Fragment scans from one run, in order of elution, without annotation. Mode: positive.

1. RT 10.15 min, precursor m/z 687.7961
strong (>30%): 687.795
weak (<5%): 99.080 117.091 333.189 351.224 380.243 381.233 389.247 391.233 409.266 410.256 438.284 439.280 447.294 449.273 467.306 468.299 468.803 497.318 505.333 525.348 526.842 563.375 564.384 621.419 679.458 685.943 686.195

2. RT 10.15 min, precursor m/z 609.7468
strong (>30%): 609.746
weak (<5%): 117.092 157.123 313.198 322.209 331.210 351.223 371.236 380.245 389.250 390.250 409.267 409.765 429.277 438.284 447.292 448.294 467.306 505.334 506.338 525.849 563.380 603.409 607.397

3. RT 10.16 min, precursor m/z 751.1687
strong (>30%): 751.170
weak (<5%): 115.075 117.091 133.086 144.074 360.211 366.733 396.233 410.265 417.260 419.260 425.261 431.272 439.282 447.291 453.293 483.796 491.316 505.323 549.356 563.370 621.417 651.422 697.130 702.141 702.474 702.807 723.481

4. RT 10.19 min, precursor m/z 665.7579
strong (>30%): 117.084 313.180 329.176 347.186 351.203 359.205 371.217 388.223 388.725 389.230 395.228 405.225 409.244 409.747 417.243 424.247 446.262 447.268 463.261 467.283 475.280 475.784 505.308 533.323 533.818 562.340 624.055 661.411

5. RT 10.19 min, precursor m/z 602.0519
strong (>30%): 255.145 351.205 371.219 380.223 389.231 409.244 438.264 438.764 447.270 448.274 467.286 505.310
medium (5-30%): 115.068 313.185 322.189 331.192 342.204 351.704 409.747 429.260 437.256 467.785 487.296 496.303 496.807 525.324 554.843 563.340

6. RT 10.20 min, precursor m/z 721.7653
strong (>30%): 721.766
weak (<5%): 117.083 133.076 197.100 347.182 377.192 388.218 389.223 395.222 405.216 417.231 429.250 453.255 468.267 477.268 490.272 491.276 511.297 535.302 665.397 672.729 673.072 673.402 673.737 702.417 709.409 719.159 719.655

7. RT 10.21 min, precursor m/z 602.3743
strong (>30%): 117.083 175.123 233.162 342.197 351.199 380.215 389.222 409.236 438.256 438.754 447.261 448.269 467.276 467.775 495.282 496.295 505.302
medium (5-30%): 331.185 351.700 371.213 380.720 390.224 400.226 437.244 496.796 525.309 525.820 554.328

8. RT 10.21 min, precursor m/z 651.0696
strong (>30%): 117.082 175.121 255.138 313.174 337.182 361.194 389.221 395.221 395.724 409.236 409.742 419.231 424.240 433.246 438.254 447.260 453.261 454.262 467.271 477.267 482.281 482.781 489.282 496.291 511.299 563.333 609.365 649.369

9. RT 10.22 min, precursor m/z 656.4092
strong (>30%): 115.068 117.082 175.121 313.173 361.196 389.222 395.224 409.235 419.231 424.243 438.254 447.262 453.264 467.275 482.275 505.297 511.797 535.310 540.322 563.333 593.340 609.365 621.370 651.384

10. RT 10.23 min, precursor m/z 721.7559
strong (>30%): 721.756
weak (<5%): 186.109 373.205 375.200 377.181 389.218 402.218 431.245 432.231 438.242 439.239 447.253 449.232 453.249 461.247 461.750 467.268 475.267 477.267 489.270 490.268 490.767 563.328 621.359 667.358 673.070 673.390

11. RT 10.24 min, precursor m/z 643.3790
strong (>30%): 643.377
weak (<5%): 108.077 117.079 175.116 179.100 331.182 373.202 375.201 389.217 409.234 419.228 429.242 431.239 438.246 445.240 447.260 460.262 460.767 491.275 496.287 505.287 563.324 621.362 641.877

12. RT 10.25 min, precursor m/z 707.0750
strong (>30%): 707.074
weak (<5%): 117.079 133.074 186.106 331.176 373.202 389.215 391.190 395.212 405.206 419.218 424.227 438.241 446.238 447.250 453.751 468.260 468.754 477.253 489.267 497.273 593.330 651.374 658.047 658.369 658.712 659.049 695.394

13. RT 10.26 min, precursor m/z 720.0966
strong (>30%): 117.079 233.153 374.193 377.178 389.212 403.205 403.712 409.224 431.238 432.231 447.248 461.243 467.267 490.264 496.279 505.283 519.285 548.301 563.326 621.355 672.723 673.056 673.390 679.393 716.405 716.739 717.075 717.410

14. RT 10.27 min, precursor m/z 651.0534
strong (>30%): 117.078 175.116 313.167 361.188 366.193 366.691 371.204 389.213 395.215 409.226 419.220 424.229 424.733 438.246 447.252 453.249 453.747 460.251 467.763 482.266 511.286 511.794 525.300 540.308 561.320 563.325 569.318 649.366

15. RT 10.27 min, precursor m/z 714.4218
strong (>30%): 117.079 157.090 175.115 313.170 319.142 374.189 374.689 377.186 389.211 403.212 432.228 435.213 447.250 461.243 461.742 490.266 519.282 548.300 549.300 658.048 658.378 659.048 667.365 692.061 692.395 692.729 693.065 712.075

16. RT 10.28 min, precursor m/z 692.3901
strong (>30%): 692.389
weak (<5%): 87.033 99.068 117.079 157.105 175.113 380.204 388.196 391.188 409.217 417.220 419.215 433.222 446.240 446.737 448.243 482.258 489.267 505.278 563.312 593.319 621.353 643.354 643.697 644.027 644.364 672.708 679.384

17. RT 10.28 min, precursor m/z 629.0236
strong (>30%): 629.022
weak (<5%): 87.029 115.060 117.076 175.113 186.105 233.148 313.166 380.706 389.207 409.220 409.728 429.239 438.243 438.737 447.242 467.254 496.273 505.279 506.275 554.314 563.305 621.344 627.341

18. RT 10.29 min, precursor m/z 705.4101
strong (>30%): 117.078 175.113 371.199 380.201 381.194 389.206 409.220 410.211 438.236 439.228 447.242 467.254 468.244 497.266 505.277 507.253 525.295 563.308 565.291 621.350 623.328 658.035 658.366 658.702 701.717 702.054 702.385 702.720

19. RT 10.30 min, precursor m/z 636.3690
strong (>30%): 117.077 255.127 313.164 317.158 331.174 373.201 375.191 380.203 380.706 389.208 402.212 409.221 409.725 429.232 431.230 431.734 433.227 438.235 447.239 460.250 460.750 467.256 489.264 491.266 496.276 496.780 505.276 518.284

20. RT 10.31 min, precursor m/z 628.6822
strong (>30%): 628.683
weak (<5%): 115.060 117.076 233.149 313.162 351.178 380.197 387.182 389.204 390.208 409.216 409.720 438.230 438.732 445.225 447.240 467.253 496.274 505.274 506.276 525.286 563.307 621.339

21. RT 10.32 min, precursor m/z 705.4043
strong (>30%): 117.077 186.101 380.196 381.190 389.203 391.181 410.207 410.703 438.232 439.225 439.727 447.237 468.245 497.256 505.270 526.276 555.294 563.306 564.317 584.311 621.343 658.027 679.379 681.356 701.708 702.054 702.383

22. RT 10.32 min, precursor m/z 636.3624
strong (>30%): 117.078 157.105 331.170 344.174 351.183 371.194 373.192 375.188 389.202 402.215 402.711 409.216 431.225 431.726 432.210 433.221 438.232 438.734 447.239 460.242 460.748 466.241 491.258 518.279 518.774 547.287 549.298 607.339

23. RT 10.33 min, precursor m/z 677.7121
strong (>30%): 677.711
weak (<5%): 115.061 117.078 233.150 380.205 389.204 395.201 419.212 424.720 453.239 467.765 477.246 482.258 511.275 511.777 535.282 563.317 621.345 629.019 629.353 651.354 658.028 664.596 674.850 675.115 675.363 675.615 675.854

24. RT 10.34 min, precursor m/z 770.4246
strong (>30%): 770.425
weak (<5%): 373.193 374.186 381.191 417.211 482.264 489.260 504.242 505.270 505.754 525.296 535.292 563.308 665.364 677.375 680.388 692.044 692.381 692.705 697.350 706.730 707.063 721.390 721.735 722.070 726.412 765.490 767.097

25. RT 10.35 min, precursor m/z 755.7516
strong (>30%): 755.753
medium (5-30%): 707.391
weak (<5%): 172.086 333.156 381.186 410.210 424.728 425.210 439.719 446.230 482.757 507.263 519.280 533.276 541.282 591.815 621.341 643.695 679.389 701.714 706.723 707.059 707.723 708.409 736.060 752.740 752.755 752.914

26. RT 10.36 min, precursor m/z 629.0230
strong (>30%): 629.024
weak (<5%): 117.079 186.102 313.162 331.173 380.203 389.207 409.220 409.722 438.240 447.241 467.256 496.272 503.263 505.276 506.279 525.293 563.316 621.346 622.351

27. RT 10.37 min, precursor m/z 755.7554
strong (>30%): 755.755
weak (<5%): 133.071 177.094 380.206 381.198 395.196 410.210 417.212 425.213 446.234 447.236 449.226 459.739 460.248 504.271 549.297 563.310 584.813 677.378 677.728 706.727 707.056 707.395 707.731 711.380 723.408 753.100 753.433

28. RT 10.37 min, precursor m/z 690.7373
strong (>30%): 117.078 313.160 331.171 359.181 380.200 388.202 389.209 405.201 417.216 438.236 446.237 447.243 482.264 503.266 504.268 505.278 521.271 525.291 562.305 563.311 621.345 637.343 643.355 643.691 679.385 687.054 687.379 688.380

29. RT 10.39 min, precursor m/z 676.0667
strong (>30%): 117.079 175.116 233.148 313.166 361.182 366.193 371.200 389.209 395.211 409.218 409.726 419.219 424.229 447.244 453.246 467.257 477.251 482.264 505.280 563.317 593.318 621.349 628.690 629.021 629.361 651.357 673.050
medium (5-30%): 402.210

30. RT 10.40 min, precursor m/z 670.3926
strong (>30%): 117.079 175.114 197.097 233.150 337.177 361.180 366.191 371.202 380.201 389.208 409.222 419.218 424.228 424.729 431.231 433.229 438.237 438.743 447.247 453.742 467.259 477.253 481.252 496.274 511.276 540.294 628.687 629.029

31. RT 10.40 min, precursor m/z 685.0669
strong (>30%): 117.078 215.121 371.205 380.203 380.709 388.199 389.209 395.209 405.202 409.223 417.222 417.721 438.246 446.233 447.241 467.255 487.274 496.275 504.286 524.778 533.291 562.304 621.351 628.690 629.026 629.354 662.718 683.044

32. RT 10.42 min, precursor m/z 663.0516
strong (>30%): 663.052
weak (<5%): 108.073 117.081 175.117 380.202 389.210 402.215 409.231 429.241 431.239 433.233 438.250 438.745 447.249 460.253 460.759 467.761 489.272 491.273 505.281 518.301 563.323 607.334 621.354

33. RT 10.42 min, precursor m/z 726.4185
strong (>30%): 726.418
medium (5-30%): 677.722
weak (<5%): 117.080 186.101 337.675 361.189 366.191 373.203 388.197 389.211 417.725 419.222 424.225 453.245 489.274 496.770 511.786 526.278 549.300 677.387 678.057 678.395 678.732 689.879 706.732 711.637 722.889 723.742

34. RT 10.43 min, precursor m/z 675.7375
strong (>30%): 303.151 313.167 361.182 371.206 380.208 389.212 395.214 395.715 409.228 419.221 424.229 438.247 447.250 453.247 482.264 505.284 511.284 563.325 621.354 628.693 629.035 629.362 651.364

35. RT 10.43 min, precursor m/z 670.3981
strong (>30%): 117.079 172.092 175.119 351.190 361.186 366.194 367.195 380.209 389.212 395.211 402.218 409.222 419.216 424.227 438.245 447.243 453.250 467.264 477.254 482.269 496.280 505.281 511.284 511.783 569.825 628.695 629.031 648.372

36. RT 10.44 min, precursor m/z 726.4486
strong (>30%): 726.449
weak (<5%): 108.076 117.086 133.079 266.165 359.198 389.224 395.227 402.234 409.247 419.236 424.750 438.258 446.261 460.274 482.289 497.288 497.791 504.796 533.310 662.736 677.416 677.750 678.085 678.413 680.417 695.412 709.433

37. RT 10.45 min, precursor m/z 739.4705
strong (>30%): 117.084 151.078 319.151 345.186 377.193 403.222 431.248 438.257 447.267 461.264 461.766 468.282 468.781 490.284 490.786 491.285 496.301 505.309 519.302 621.382 667.382 692.091 692.427 735.780 736.111 736.454 736.778 737.459

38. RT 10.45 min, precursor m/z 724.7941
strong (>30%): 677.416 677.751 678.081 678.421
medium (5-30%): 333.168 347.178 389.228 419.234 424.745 438.260 439.249 447.266 463.250 468.271 475.280 497.284 506.306 526.300 563.341 607.366 709.436 721.442 721.772 722.113 722.766

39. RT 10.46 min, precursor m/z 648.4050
strong (>30%): 648.403
medium (5-30%): 389.229 628.732 629.053
weak (<5%): 108.079 117.085 157.096 157.117 233.165 313.183 371.219 380.223 380.722 401.887 409.240 409.744 433.248 438.265 438.756 447.267 496.292 496.800 505.305 525.317 563.338 621.388 629.396 629.721

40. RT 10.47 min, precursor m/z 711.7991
strong (>30%): 711.799
medium (5-30%): 662.769
weak (<5%): 108.085 175.123 233.167 331.197 361.210 389.242 409.256 433.271 438.275 447.284 460.295 475.790 563.368 579.360 621.401 663.101 663.434 663.772 678.437 679.185 692.450 692.793 693.116 695.452 708.131 709.966

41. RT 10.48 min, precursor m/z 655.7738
strong (>30%): 115.073 157.115 175.128 186.118 255.151 313.191 351.217 371.234 373.230 375.228 380.238 389.244 402.249 402.749 431.272 431.772 433.268 438.279 438.777 447.283 460.286 467.301 467.804 489.307 491.306 518.325 525.341 547.357

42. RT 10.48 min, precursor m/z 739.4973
strong (>30%): 186.120 233.168 313.191 374.224 400.254 409.760 432.259 438.279 447.282 461.282 490.304 490.801 505.321 518.311 548.845 563.361 621.401 663.437 668.404 679.450 692.115 692.452 725.442 735.811 736.137 736.469 737.210 737.480

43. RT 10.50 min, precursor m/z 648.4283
strong (>30%): 648.428
weak (<5%): 117.088 175.130 255.149 273.174 313.193 371.229 371.736 380.237 389.244 390.246 409.262 429.275 438.278 447.283 467.299 467.804 496.821 505.325 525.340 525.841 554.359 563.362 621.409 622.411 645.659 645.908 646.175

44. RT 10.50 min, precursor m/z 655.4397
strong (>30%): 115.075 117.090 175.130 342.210 344.208 351.218 373.229 375.227 380.236 389.243 400.248 402.252 402.748 409.258 431.269 433.269 438.276 438.781 447.283 460.292 460.792 467.297 489.310 489.813 491.310 518.331 583.378 621.408

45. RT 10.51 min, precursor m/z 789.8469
strong (>30%): 789.848
medium (5-30%): 711.806 740.811 741.153 741.483
weak (<5%): 133.085 314.176 333.187 344.210 388.237 417.752 425.268 432.255 446.772 453.794 505.316 519.322 555.346 663.445 678.095 712.113 723.461 726.141 726.470 741.816 742.148 758.204 770.168

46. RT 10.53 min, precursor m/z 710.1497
strong (>30%): 409.261 438.276 446.278 447.286 496.325 504.314 505.325 563.366 621.408 662.770 663.100 663.438 695.444
medium (5-30%): 175.130 186.120 330.194 371.232 389.243 417.254 417.757 446.777 475.299 504.816 533.339 663.772 664.106 679.453 707.125

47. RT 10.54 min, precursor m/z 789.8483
strong (>30%): 789.852
medium (5-30%): 741.498 741.832
weak (<5%): 87.041 215.138 363.186 417.759 424.259 425.268 447.280 468.296 475.283 496.313 526.339 621.392 642.407 696.805 697.119 697.445 711.462 711.807 725.459 727.156 740.824 741.067 741.155 742.144 759.482

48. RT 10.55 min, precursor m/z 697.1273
strong (>30%): 697.127
weak (<5%): 117.091 175.129 313.193 366.224 389.246 395.243 395.748 409.256 419.252 438.284 447.285 453.283 482.303 496.324 505.326 511.329 511.826 563.368 593.383 648.098 648.424 648.761 649.101 649.436 651.416 677.454 679.448

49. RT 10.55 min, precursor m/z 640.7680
strong (>30%): 117.088 186.122 331.201 351.218 380.240 380.739 389.245 409.258 409.758 438.280 438.779 447.286 467.301 467.802 496.320 505.328 525.342 554.363 603.403 621.407
medium (5-30%): 233.170 313.195 351.723 371.237 448.285 496.822 553.352 563.366

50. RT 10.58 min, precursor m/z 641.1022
strong (>30%): 117.089 175.131 371.234 380.238 389.246 409.259 429.275 438.281 438.779 447.286 467.297 467.800 496.318 505.325 525.339 563.363
medium (5-30%): 115.073 186.120 313.195 331.204 351.220 380.740 390.247 409.762 448.287 554.357 603.392 621.410

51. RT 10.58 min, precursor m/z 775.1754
strong (>30%): 775.175
medium (5-30%): 711.457 726.478 726.808
weak (<5%): 115.071 165.101 173.098 177.108 352.207 389.242 396.241 402.255 424.260 433.267 454.277 490.299 512.317 598.380 628.893 648.092 656.914 696.786 697.133 697.452 711.801 726.148 727.144 727.487

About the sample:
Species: Mus musculus
Acquired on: maXis
Treatment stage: Post-treatment
Method: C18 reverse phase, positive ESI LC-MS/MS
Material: feces
Treatment: pHMO in drinking water
Time: day after treatment: d8
